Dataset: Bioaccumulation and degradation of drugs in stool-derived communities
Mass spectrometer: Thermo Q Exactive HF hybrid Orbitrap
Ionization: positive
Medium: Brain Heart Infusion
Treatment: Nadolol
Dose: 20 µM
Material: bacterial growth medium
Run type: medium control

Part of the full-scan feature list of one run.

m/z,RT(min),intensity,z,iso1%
265.112,2.34,4.0e6,1,19
195.161,2.34,1.7e6,-,-
431.232,2.34,1.4e6,-,-
441.234,2.34,7.8e5,-,-
70.066,2.34,4.1e5,-,-
242.161,2.34,1.7e6,-,-
305.066,2.34,1.7e6,-,-
227.152,2.34,1.2e6,-,-
264.111,2.34,9.3e5,-,-
548.306,2.34,8.3e5,-,-
300.042,2.35,1.8e6,-,-
359.229,2.35,8.1e5,-,-
728.407,2.35,5.9e5,-,-
295.165,2.36,2.9e6,1,18
196.097,2.36,2.4e6,-,-
550.793,2.36,1.7e6,2,69
618.259,2.36,1.4e6,-,-
230.152,2.36,1.3e6,-,-
227.139,2.36,1.1e6,-,-
391.208,2.36,9.7e5,-,-
171.113,2.36,8.7e5,-,-
292.166,2.36,8.3e5,-,-
569.771,2.36,7.8e5,2,86
656.215,2.36,7.0e5,-,-
489.271,2.36,3.6e5,-,-
330.166,2.36,3.9e6,-,-
326.148,2.36,3.6e6,-,-
203.223,2.36,3.5e6,-,-
132.076,2.36,3.1e6,-,-
368.122,2.36,1.7e6,-,-
711.360,2.36,1.7e6,2,93
233.044,2.36,1.7e6,-,-
588.350,2.36,1.6e6,1,37
360.192,2.36,1.6e6,-,-
631.345,2.36,1.6e6,-,-
239.114,2.36,1.1e6,-,-
384.190,2.36,1.1e6,-,-
626.307,2.36,8.1e5,-,-
397.185,2.36,7.6e5,-,-
803.442,2.36,7.1e5,-,-
213.123,2.36,6.6e5,-,-
333.121,2.36,6.5e5,-,-
607.381,2.36,6.2e5,-,-
144.102,2.37,4.3e6,-,-
182.081,2.37,3.2e6,-,-
160.097,2.37,1.9e6,-,-
204.123,2.37,9.8e5,-,-
366.202,2.37,9.6e5,-,-
260.053,2.37,6.6e5,-,-
80.050,2.37,6.5e5,-,-
751.365,2.37,5.7e5,-,-
164.136,2.37,5.1e5,-,-
360.132,2.38,4.1e6,-,-
209.128,2.38,3.0e6,-,-
212.139,2.38,2.5e6,-,-
318.202,2.38,2.3e6,-,-
356.158,2.38,2.1e6,-,-
87.094,2.38,1.9e6,-,-
270.156,2.38,1.8e6,-,-
130.086,2.38,1.1e6,-,-
689.435,2.38,1.0e6,-,-
258.124,2.38,8.5e5,-,-
102.092,2.38,8.1e5,-,-
200.165,2.38,6.3e5,-,-
403.255,2.38,5.4e5,-,-
326.207,2.38,3.8e6,-,-
275.171,2.38,3.7e6,-,-
313.128,2.38,3.4e6,-,-
320.163,2.38,3.3e6,-,-
839.448,2.38,2.3e6,-,-
617.329,2.38,2.1e6,-,-
358.120,2.38,1.7e6,-,-
859.397,2.38,1.6e6,-,-
132.528,2.38,1.5e6,-,-
591.254,2.38,1.5e6,-,-
547.297,2.38,1.3e6,-,-
539.319,2.38,1.1e6,-,-
329.182,2.39,4.1e6,-,-
461.261,2.39,2.2e6,-,-
104.071,2.39,1.6e6,-,-
249.127,2.40,4.3e6,-,-
553.298,2.40,3.5e6,-,-
821.440,2.40,1.9e6,-,-
462.304,2.40,4.2e6,-,-
257.147,2.40,3.7e6,-,-
443.287,2.40,3.3e6,-,-
236.163,2.40,2.3e6,-,-
140.068,2.41,2.4e6,-,-
70.066,2.42,3.3e6,-,-
62.061,2.42,4.0e6,-,-
326.148,2.42,3.6e6,-,-
181.097,2.42,2.2e6,-,-
300.192,2.42,2.2e6,-,-
405.271,2.42,2.1e6,-,-
614.306,2.42,2.0e6,-,-
97.076,2.42,1.6e6,-,-
371.192,2.42,1.2e6,-,-
635.339,2.43,4.6e6,1,35
600.246,2.43,3.0e6,-,-
673.296,2.43,2.8e6,-,-
72.081,2.43,2.0e6,-,-
486.292,2.43,1.1e6,-,-
208.181,2.44,4.4e6,-,-
805.392,2.44,2.3e6,1,47
224.139,2.44,1.8e6,-,-
243.109,2.44,1.7e6,-,-
518.265,2.44,1.6e6,-,-
510.329,2.44,1.6e6,-,-
345.213,2.44,1.3e6,-,-
383.228,2.44,1.2e6,-,-
366.202,2.44,1.1e6,-,-
145.097,2.44,9.8e5,-,-
419.727,2.44,9.6e5,-,-
399.260,2.44,8.2e5,-,-
214.127,2.44,6.3e5,-,-
314.218,2.44,5.3e5,-,-
102.055,2.44,4.3e6,-,-
747.338,2.44,3.3e6,-,-
276.134,2.44,2.9e6,-,-
146.081,2.44,2.0e6,-,-
553.334,2.44,1.8e6,1,58
141.082,2.44,1.6e6,-,-
100.076,2.44,1.5e6,-,-
87.027,2.44,1.4e6,-,-
814.456,2.44,1.3e6,-,-
450.245,2.44,1.3e6,-,-
61.011,2.44,1.3e6,-,-
106.049,2.44,1.2e6,-,-
102.128,2.44,1.1e6,-,-
151.055,2.44,1.0e6,-,-
112.103,2.44,8.4e5,-,-
610.356,2.44,8.3e5,-,-
736.429,2.44,8.1e5,2,108
314.208,2.44,7.7e5,-,-
241.155,2.44,7.4e5,-,-
456.282,2.44,5.2e5,-,-
268.166,2.44,3.4e5,-,-
242.114,2.45,2.2e6,-,-
796.364,2.45,2.1e6,1,33
417.213,2.45,2.0e6,1,36
306.147,2.45,1.3e6,-,-
357.177,2.45,1.0e6,-,-
401.287,2.45,1.0e6,-,-
157.102,2.45,8.9e5,-,-
166.053,2.45,5.9e5,-,-
675.419,2.45,4.0e5,-,-
741.393,2.45,3.5e5,-,-
303.156,2.45,3.5e5,-,-
150.575,2.45,3.4e5,-,-
195.161,2.46,2.7e6,-,-
221.092,2.46,1.7e6,-,-
150.093,2.46,1.6e6,-,-
217.118,2.46,6.6e5,-,-
364.188,2.46,5.4e5,-,-
125.071,2.46,3.7e5,-,-
267.134,2.46,4.6e6,1,16
74.097,2.46,2.1e6,-,-
157.097,2.46,1.6e6,-,-
155.082,2.46,1.3e6,-,-
126.103,2.46,1.1e6,-,-
120.066,2.46,5.9e5,-,-
199.108,2.46,5.3e5,-,-
326.705,2.46,5.1e5,-,-
295.177,2.46,4.9e5,-,-
300.203,2.46,4.7e5,-,-
74.061,2.46,4.6e5,-,-
84.266,2.46,4.4e5,-,-
403.255,2.46,4.1e5,-,-
235.119,2.46,4.1e5,-,-
289.117,2.46,3.7e5,-,-
375.212,2.46,3.5e5,-,-
233.113,2.46,3.4e5,-,-
378.202,2.47,3.8e6,1,19
72.488,2.47,2.5e6,-,-
86.060,2.47,2.3e6,-,-
330.203,2.47,2.1e6,1,17
472.277,2.47,1.9e6,1,21
270.156,2.47,1.9e6,-,-
274.176,2.47,1.8e6,-,-
652.905,2.47,1.6e6,-,-
72.489,2.47,1.4e6,-,-
449.239,2.47,1.4e6,-,-
357.213,2.47,1.3e6,1,29
163.098,2.47,1.1e6,-,-
429.271,2.47,1.1e6,-,-
103.087,2.47,1.1e6,-,-
84.081,2.47,1.1e6,-,-
289.139,2.47,9.1e5,-,-
201.124,2.47,9.0e5,-,-
163.102,2.47,7.8e5,-,-
198.124,2.47,7.8e5,-,-
263.171,2.47,7.5e5,-,-
352.187,2.47,7.2e5,-,-
72.600,2.47,6.7e5,-,-
350.173,2.47,6.4e5,-,-
525.304,2.47,5.6e5,-,-
313.143,2.47,5.0e5,-,-
126.055,2.47,4.9e5,-,-
254.114,2.47,4.9e5,-,-
391.208,2.47,4.7e5,-,-
130.050,2.47,4.4e5,-,-
72.601,2.47,3.9e5,-,-
244.129,2.47,3.9e5,-,-
385.208,2.47,3.8e5,-,-
103.055,2.47,3.6e5,-,-
411.260,2.48,3.8e6,1,25
286.176,2.48,3.6e6,1,14
181.097,2.48,2.7e6,1,11
130.086,2.48,2.6e6,1,10
546.292,2.48,1.7e6,1,41
373.245,2.48,1.6e6,-,-
367.150,2.48,1.4e6,-,-
470.298,2.48,1.2e6,1,28
698.408,2.48,1.1e6,1,32
158.081,2.48,9.1e5,-,-
365.192,2.48,8.1e5,-,-
218.102,2.48,7.4e5,-,-
447.227,2.48,5.8e5,-,-
359.229,2.48,5.8e5,-,-
226.082,2.48,5.6e5,-,-
723.440,2.48,5.3e5,-,-
238.108,2.48,4.3e5,-,-
226.119,2.48,4.3e5,-,-
147.090,2.48,4.1e5,-,-
182.985,2.48,3.8e5,-,-
288.679,2.48,3.5e5,-,-
686.399,2.49,4.2e6,1,39
659.340,2.49,4.0e6,1,37
780.390,2.49,3.9e6,1,50
245.161,2.49,2.5e6,-,-
681.322,2.49,2.5e6,-,-
245.124,2.49,1.6e6,-,-
245.150,2.49,1.6e6,-,-
310.174,2.49,1.6e6,-,-
354.200,2.49,1.6e6,-,-
187.108,2.49,1.5e6,-,-
262.119,2.49,1.4e6,-,-
568.274,2.49,1.3e6,-,-
141.066,2.49,1.1e6,-,-
224.176,2.49,1.0e6,-,-
720.391,2.49,8.4e5,-,-
74.931,2.49,8.4e5,-,-
156.077,2.49,7.7e5,-,-
620.272,2.49,6.9e5,-,-
446.261,2.49,6.8e5,-,-
316.150,2.49,4.6e5,-,-
213.123,2.49,4.2e6,-,-
225.121,2.49,3.6e6,1,12
551.300,2.49,2.3e6,2,59
696.367,2.49,2.2e6,-,-
573.282,2.49,1.6e6,2,52
328.139,2.49,1.5e6,-,-
89.071,2.49,1.1e6,-,-
562.290,2.49,1.1e6,2,50
122.064,2.49,9.1e5,-,-
183.113,2.49,8.9e5,-,-
105.037,2.49,7.5e5,-,-
245.090,2.49,7.3e5,-,-
555.245,2.49,7.2e5,-,-
275.061,2.49,6.5e5,-,-
136.062,2.49,4.7e5,-,-
251.138,2.49,3.8e5,-,-
387.188,2.49,3.8e5,-,-
243.134,2.50,2.2e6,1,11
708.381,2.50,1.7e6,-,-
247.103,2.50,1.7e6,1,12
525.267,2.50,1.5e6,1,23
124.087,2.50,1.2e6,-,-
134.113,2.50,9.1e5,-,-
588.304,2.50,5.7e5,-,-
194.022,2.50,4.7e5,-,-
524.308,2.50,4.0e5,-,-
315.090,2.51,1.2e6,-,-
350.121,2.51,8.3e5,-,-
259.103,2.51,7.2e5,-,-
165.013,2.51,5.9e5,-,-
675.263,2.51,5.7e5,2,74
798.350,2.51,5.5e5,-,-
403.047,2.51,4.3e5,-,-
300.988,2.51,4.1e5,-,-
607.275,2.51,1.2e6,2,61
267.072,2.51,7.2e5,-,-
383.078,2.51,6.8e5,-,-
770.851,2.51,6.7e5,-,-
449.013,2.51,5.4e5,-,-
335.059,2.51,5.0e5,-,-
327.090,2.51,4.8e5,-,-
362.020,2.52,3.7e6,1,13
245.051,2.52,3.2e6,1,12
566.889,2.52,2.5e6,1,10
294.033,2.52,2.4e6,1,12
313.038,2.52,2.3e6,-,-
381.026,2.52,1.9e6,-,-
547.249,2.52,1.4e6,-,-
702.864,2.52,1.3e6,-,-
165.055,2.52,1.1e6,-,-
430.007,2.52,1.1e6,-,-
136.076,2.52,1.0e6,-,-
641.270,2.52,7.9e5,2,53
569.231,2.52,7.8e5,-,-
505.074,2.52,7.2e5,-,-
215.127,2.52,6.8e5,-,-
105.043,2.52,6.7e5,-,-
705.950,2.52,6.0e5,-,-
201.087,2.52,6.0e5,-,-
838.839,2.52,5.6e5,-,-
703.304,2.52,5.2e5,-,-
497.995,2.52,5.1e5,-,-
236.112,2.52,4.9e5,-,-
773.937,2.52,4.8e5,-,-
455.225,2.52,4.3e5,-,-
434.000,2.53,4.6e6,1,11
498.901,2.53,4.3e6,1,8
87.044,2.53,3.3e6,-,-
501.988,2.53,3.3e6,1,14
185.115,2.53,2.5e6,1,7
569.975,2.53,1.6e6,-,-
634.876,2.53,1.5e6,-,-
176.066,2.53,1.3e6,-,-
170.100,2.53,1.2e6,-,-
637.962,2.53,1.1e6,-,-
301.111,2.53,1.0e6,-,-
437.086,2.53,9.5e5,-,-
573.061,2.53,7.6e5,-,-
369.099,2.53,5.6e5,-,-
203.077,2.53,4.8e5,-,-
163.047,2.53,3.8e5,-,-
146.118,2.53,4.4e6,1,9
126.137,2.53,4.1e6,-,-
236.072,2.53,1.4e6,-,-
206.040,2.53,9.4e5,-,-
399.235,2.53,8.7e5,-,-
119.084,2.53,8.5e5,-,-
80.131,2.53,8.3e5,-,-
132.003,2.53,7.8e5,-,-
218.152,2.53,6.7e5,-,-
134.019,2.53,3.4e5,-,-
301.075,2.54,2.6e6,-,-
497.204,2.54,1.6e6,1,22
369.062,2.54,1.4e6,-,-
277.114,2.54,9.9e5,-,-
376.187,2.54,9.2e5,-,-
313.075,2.54,8.6e5,-,-
381.062,2.54,5.8e5,-,-
340.185,2.54,5.2e5,-,-
437.049,2.54,5.2e5,-,-
398.128,2.54,5.2e5,-,-
413.088,2.54,4.9e5,-,-
331.086,2.54,4.3e5,-,-
274.027,2.54,4.3e5,-,-
304.124,2.54,4.2e5,-,-
343.049,2.54,4.0e5,-,-
449.050,2.54,3.9e5,-,-
541.168,2.54,3.8e5,-,-
233.087,2.54,4.5e6,1,11
377.976,2.54,2.4e6,-,-
296.009,2.54,2.1e6,-,-
499.178,2.54,1.6e6,1,32
180.074,2.54,1.6e6,-,-
216.022,2.54,1.4e6,-,-
445.964,2.54,1.4e6,-,-
513.951,2.54,1.0e6,-,-
521.160,2.54,9.7e5,-,-
345.101,2.54,8.4e5,-,-
263.098,2.54,7.8e5,-,-
284.009,2.54,6.3e5,-,-
581.938,2.54,5.9e5,-,-
519.186,2.54,5.6e5,-,-
351.997,2.54,5.1e5,-,-
589.147,2.54,5.1e5,-,-
513.232,2.54,4.5e5,-,-
338.169,2.54,4.3e5,-,-
148.035,2.55,3.2e6,-,-
228.022,2.55,2.8e6,-,-
275.061,2.55,6.4e5,-,-
363.997,2.55,5.6e5,-,-
338.119,2.55,4.9e5,-,-
215.040,2.55,4.9e5,-,-
528.303,2.55,4.0e5,-,-
280.090,2.55,3.6e5,-,-
402.124,2.55,3.4e5,-,-
475.222,2.56,2.8e6,1,20
311.059,2.56,1.9e6,-,-
279.134,2.56,1.2e6,-,-
393.026,2.56,1.1e6,-,-
380.143,2.56,8.3e5,-,-
330.140,2.56,7.1e5,-,-
186.087,2.56,7.0e5,-,-
271.040,2.56,6.7e5,-,-
461.013,2.56,6.7e5,-,-
467.175,2.56,6.6e5,-,-
379.047,2.56,6.2e5,-,-
394.159,2.56,6.2e5,-,-
374.229,2.56,6.1e5,-,-
536.269,2.56,4.4e5,-,-
150.998,2.56,4.4e5,-,-
184.094,2.56,4.0e6,-,-
325.038,2.56,3.2e6,-,-
247.080,2.56,2.4e6,-,-
221.096,2.56,2.1e6,-,-
